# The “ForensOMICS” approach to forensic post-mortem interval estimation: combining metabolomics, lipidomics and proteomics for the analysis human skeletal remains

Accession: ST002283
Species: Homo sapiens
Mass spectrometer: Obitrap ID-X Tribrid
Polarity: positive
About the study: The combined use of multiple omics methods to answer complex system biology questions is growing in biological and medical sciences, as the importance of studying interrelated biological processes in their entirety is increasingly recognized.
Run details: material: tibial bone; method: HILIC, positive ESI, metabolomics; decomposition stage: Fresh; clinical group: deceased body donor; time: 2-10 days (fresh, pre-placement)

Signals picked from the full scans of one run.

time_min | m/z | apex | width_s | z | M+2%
1.71 | 719.4678 | 2.3e5 | 5 | - | -
1.71 | 742.5649 | 2.2e5 | 6 | 1 | -
1.71 | 526.8947 | 2.1e5 | 6 | - | -
1.71 | 698.5397 | 2.1e5 | 6 | - | -
1.71 | 444.3786 | 2.1e5 | 5 | - | -
1.71 | 587.4464 | 1.9e5 | 2 | - | -
1.71 | 455.3697 | 1.9e5 | 2 | - | -
1.71 | 397.3283 | 1.9e5 | 4 | - | -
1.71 | 679.4365 | 1.7e5 | 5 | - | -
1.71 | 845.6720 | 1.7e5 | 5 | - | -
1.71 | 425.3597 | 1.7e5 | 3 | - | -
1.71 | 665.4183 | 1.6e5 | 7 | - | -
1.71 | 874.6807 | 1.6e5 | 6 | - | -
1.71 | 427.3383 | 1.5e5 | 3 | - | -
1.71 | 209.1528 | 1.5e5 | 7 | - | -
1.71 | 653.4812 | 1.5e5 | 6 | - | -
1.71 | 369.1243 | 1.5e5 | 3 | - | -
1.71 | 270.2781 | 1.4e5 | 3 | - | -
1.71 | 514.4135 | 1.3e5 | 3 | - | -
1.71 | 244.1896 | 1.2e5 | 5 | - | -
1.71 | 467.2037 | 1.1e5 | 2 | - | -
1.71 | 515.3901 | 1.1e5 | 3 | - | -
1.71 | 691.4369 | 1.0e5 | 3 | - | -
1.71 | 542.4037 | 7.9e4 | 4 | - | -
1.71 | 448.4348 | 7.5e4 | 4 | - | -
1.72 | 534.3901 | 3.6e5 | 8 | - | -
1.72 | 447.4031 | 3.5e5 | 6 | - | -
1.72 | 518.4029 | 3.1e5 | 5 | - | -
1.72 | 946.6999 | 3.1e5 | 5 | 1 | -
1.72 | 874.6417 | 2.7e5 | 5 | 1 | -
1.72 | 962.6944 | 2.6e5 | 5 | - | -
1.72 | 918.6684 | 2.6e5 | 5 | 1 | -
1.72 | 226.1792 | 2.3e5 | 5 | - | -
1.72 | 471.3642 | 2.3e5 | 4 | - | -
1.72 | 519.4047 | 2.1e5 | 3 | - | -
1.72 | 580.5127 | 2.1e5 | 3 | 1 | -
1.72 | 672.4656 | 2.0e5 | 5 | - | -
1.72 | 536.4869 | 1.9e5 | 3 | - | -
1.72 | 555.4640 | 1.5e5 | 4 | - | -
1.72 | 523.3596 | 1.5e5 | 7 | - | -
1.72 | 728.4911 | 1.3e5 | 5 | - | -
1.72 | 509.3811 | 1.2e5 | 3 | - | -
1.72 | 756.5264 | 1.1e5 | 10 | - | -
1.72 | 367.2683 | 1.0e5 | 6 | - | -
1.72 | 449.3824 | 9.5e4 | 3 | - | -
1.72 | 728.5303 | 9.5e4 | 4 | - | -
1.72 | 347.3146 | 3.4e5 | 5 | - | -
1.72 | 646.4503 | 1.7e5 | 5 | - | -
1.72 | 658.4479 | 1.2e5 | 3 | - | -
1.72 | 351.1797 | 9.7e4 | 3 | - | -
1.72 | 467.2782 | 7.5e4 | 3 | - | -
1.73 | 337.1996 | 3.3e5 | 6 | - | -
1.73 | 516.3880 | 2.9e5 | 5 | - | -
1.73 | 512.3774 | 2.8e5 | 5 | 2 | -
1.73 | 329.0038 | 2.5e5 | 6 | - | -
1.73 | 578.9180 | 2.3e5 | 7 | - | -
1.73 | 354.3356 | 2.2e5 | 6 | - | -
1.73 | 323.2104 | 1.7e5 | 3 | - | -
1.73 | 463.3979 | 1.7e5 | 6 | - | -
1.73 | 340.2835 | 1.6e5 | 4 | - | -
1.73 | 507.2702 | 1.5e5 | 3 | - | -
1.73 | 744.5228 | 1.4e5 | 5 | - | -
1.73 | 802.6211 | 1.3e5 | 7 | - | -
1.73 | 235.1681 | 1.3e5 | 7 | - | -
1.73 | 558.4396 | 1.2e5 | 4 | - | -
1.73 | 688.4190 | 1.1e5 | 5 | - | -
1.73 | 491.4284 | 9.9e4 | 6 | - | -
1.74 | 632.4341 | 3.5e5 | 5 | - | -
1.74 | 526.3930 | 3.3e5 | 9 | - | -
1.74 | 598.4864 | 3.0e5 | 5 | - | -
1.74 | 730.5067 | 3.0e5 | 3 | 1 | -
1.74 | 327.0069 | 2.2e5 | 7 | - | -
1.74 | 727.5342 | 2.2e5 | 4 | - | -
1.74 | 573.4317 | 1.8e5 | 3 | - | -
1.74 | 155.0461 | 1.8e5 | 5 | - | -
1.74 | 645.4897 | 1.7e5 | 4 | - | -
1.74 | 133.1006 | 1.6e5 | 5 | - | -
1.74 | 490.3671 | 1.5e5 | 4 | - | -
1.74 | 963.6981 | 1.5e5 | 6 | - | -
1.74 | 642.5124 | 1.4e5 | 3 | - | -
1.74 | 370.2946 | 1.4e5 | 8 | - | -
1.74 | 716.4907 | 1.3e5 | 3 | - | -
1.74 | 504.3820 | 1.3e5 | 6 | - | -
1.74 | 633.4614 | 1.1e5 | 5 | - | -
1.74 | 189.1114 | 9.4e4 | 3 | - | -
1.74 | 227.1269 | 8.0e4 | 6 | - | -
1.75 | 317.2090 | 3.2e5 | 11 | - | -
1.75 | 364.3411 | 3.2e5 | 7 | - | -
1.75 | 556.4033 | 3.0e5 | 7 | 2 | -
1.75 | 443.3338 | 2.8e5 | 4 | - | -
1.75 | 776.4704 | 2.8e5 | 5 | 1 | -
1.75 | 732.4444 | 2.2e5 | 3 | 1 | -
1.75 | 452.3569 | 2.2e5 | 6 | - | -
1.75 | 399.3073 | 2.2e5 | 3 | - | -
1.75 | 836.0838 | 1.2e5 | 3 | - | -
1.76 | 622.4420 | 3.6e5 | 8 | - | -
1.76 | 421.3513 | 3.4e5 | 4 | - | -
1.76 | 425.3655 | 3.3e5 | 5 | - | -
1.76 | 584.3560 | 3.2e5 | 6 | - | -
1.76 | 496.3828 | 3.0e5 | 6 | - | -
1.76 | 600.9314 | 2.5e5 | 7 | - | -
1.76 | 360.2365 | 2.3e5 | 8 | - | -
1.76 | 540.3300 | 2.2e5 | 5 | - | -
1.76 | 321.2410 | 2.1e5 | 6 | - | -
1.76 | 534.8920 | 2.0e5 | 6 | - | -
1.76 | 322.2939 | 2.0e5 | 5 | - | -
1.76 | 618.4189 | 1.6e5 | 4 | - | -
1.76 | 731.5950 | 1.5e5 | 4 | - | -
1.76 | 408.3312 | 1.4e5 | 6 | - | -
1.76 | 337.3127 | 1.3e5 | 3 | - | -
1.77 | 666.9699 | 2.2e5 | 6 | - | -
1.77 | 507.3661 | 1.4e5 | 6 | - | -
1.77 | 458.3467 | 1.2e5 | 3 | - | -
1.78 | 595.3997 | 2.1e5 | 2 | - | -
1.78 | 329.2456 | 1.6e5 | 5 | - | -
1.79 | 584.3954 | 3.6e5 | 3 | - | -
1.79 | 308.2783 | 3.4e5 | 5 | - | -
1.79 | 584.4348 | 3.4e5 | 5 | - | -
1.79 | 864.5224 | 3.4e5 | 5 | 1 | -
1.79 | 567.3684 | 3.3e5 | 2 | - | -
1.79 | 600.4291 | 3.1e5 | 6 | - | -
1.79 | 820.4962 | 3.1e5 | 6 | 1 | -
1.79 | 628.4609 | 2.8e5 | 5 | - | -
1.79 | 644.4562 | 2.8e5 | 5 | - | -
1.79 | 546.3978 | 2.8e5 | 3 | 1 | -
1.79 | 540.4085 | 2.7e5 | 6 | - | -
1.79 | 383.2676 | 2.0e5 | 3 | - | -
1.79 | 438.3414 | 1.7e5 | 6 | - | -
1.79 | 598.4125 | 1.6e5 | 3 | - | -
1.79 | 366.2842 | 1.6e5 | 3 | - | -
1.79 | 604.4033 | 1.5e5 | 6 | - | -
1.79 | 328.2130 | 1.5e5 | 2 | - | -
1.79 | 333.2035 | 1.3e5 | 2 | - | -
1.79 | 279.1942 | 1.0e5 | 3 | - | -
1.79 | 799.5546 | 1.0e5 | 7 | - | -
1.80 | 358.2942 | 3.5e5 | 3 | - | -
1.80 | 488.3567 | 3.4e5 | 3 | - | -
1.80 | 702.4981 | 3.3e5 | 7 | 2 | -
1.80 | 688.9828 | 3.3e5 | 2 | - | -
1.80 | 863.6723 | 3.2e5 | 7 | - | -
1.80 | 601.4682 | 3.0e5 | 6 | - | -
1.80 | 444.3310 | 2.7e5 | 5 | - | -
1.80 | 622.9438 | 2.6e5 | 7 | - | -
1.80 | 303.2306 | 2.4e5 | 6 | - | -
1.80 | 502.3726 | 2.2e5 | 5 | - | -
1.80 | 356.2785 | 2.2e5 | 5 | - | -
1.80 | 400.3049 | 1.8e5 | 4 | - | -
1.80 | 192.1374 | 1.7e5 | 4 | - | -
1.80 | 173.1529 | 1.5e5 | 3 | - | -
1.80 | 291.2153 | 1.5e5 | 4 | - | -
1.80 | 368.2636 | 1.5e5 | 3 | - | -
1.80 | 407.3357 | 1.4e5 | 5 | - | -
1.80 | 673.5264 | 1.4e5 | 2 | - | -
1.80 | 322.1847 | 1.4e5 | 4 | - | -
1.80 | 590.3875 | 1.1e5 | 5 | - | -
1.80 | 454.3733 | 9.2e4 | 3 | - | -
1.81 | 953.5785 | 1.5e5 | 4 | - | -
1.81 | 997.6037 | 1.1e5 | 3 | - | -
1.82 | 747.0252 | 3.1e5 | 5 | - | -
1.82 | 576.4082 | 2.0e5 | 6 | - | -
1.82 | 267.1944 | 1.5e5 | 3 | - | -
1.83 | 532.3825 | 2.4e5 | 4 | - | -
1.83 | 328.2833 | 2.1e5 | 6 | - | -
1.83 | 313.2359 | 2.0e5 | 8 | - | -
1.83 | 790.5478 | 1.9e5 | 7 | - | -
1.83 | 480.2940 | 1.8e5 | 3 | - | -
1.83 | 664.4596 | 1.7e5 | 6 | - | -
1.83 | 660.5129 | 1.6e5 | 5 | - | -
1.83 | 434.2739 | 1.5e5 | 5 | - | -
1.83 | 634.4499 | 1.1e5 | 5 | - | -
1.84 | 217.1612 | 2.3e5 | 5 | - | -
1.84 | 627.4044 | 1.8e5 | 3 | - | -
1.84 | 158.1532 | 1.5e5 | 6 | - | -
1.84 | 329.2309 | 1.4e5 | 8 | - | -
1.84 | 354.2628 | 1.4e5 | 6 | - | -
1.84 | 310.2210 | 1.3e5 | 4 | - | -
1.84 | 193.1579 | 1.1e5 | 5 | - | -
1.85 | 716.5490 | 2.9e5 | 5 | 1 | -
1.85 | 710.4945 | 2.0e5 | 5 | - | -
1.86 | 595.4454 | 3.5e5 | 4 | - | -
1.86 | 519.3891 | 3.3e5 | 6 | - | -
1.86 | 657.4016 | 3.2e5 | 6 | - | -
1.86 | 776.5702 | 3.1e5 | 6 | - | -
1.86 | 722.5033 | 3.0e5 | 2 | - | -
1.86 | 996.5998 | 2.9e5 | 4 | - | -
1.86 | 499.3119 | 2.9e5 | 4 | - | -
1.86 | 524.3204 | 2.9e5 | 4 | - | -
1.86 | 370.2577 | 2.6e5 | 3 | - | -
1.86 | 804.6007 | 2.5e5 | 5 | - | -
1.86 | 278.2184 | 2.4e5 | 8 | - | -
1.86 | 620.4344 | 2.2e5 | 4 | - | -
1.86 | 105.4144 | 2.2e5 | 3 | - | -
1.86 | 848.6261 | 2.2e5 | 6 | - | -
1.86 | 110.3044 | 2.1e5 | 3 | - | -
1.86 | 100.5225 | 2.1e5 | 6 | - | -
1.86 | 110.3062 | 2.0e5 | 4 | - | -
1.86 | 628.9489 | 2.0e5 | 4 | - | -
1.86 | 195.1372 | 1.9e5 | 5 | - | -
1.86 | 443.3042 | 1.9e5 | 3 | - | -
1.86 | 105.4125 | 1.9e5 | 3 | - | -
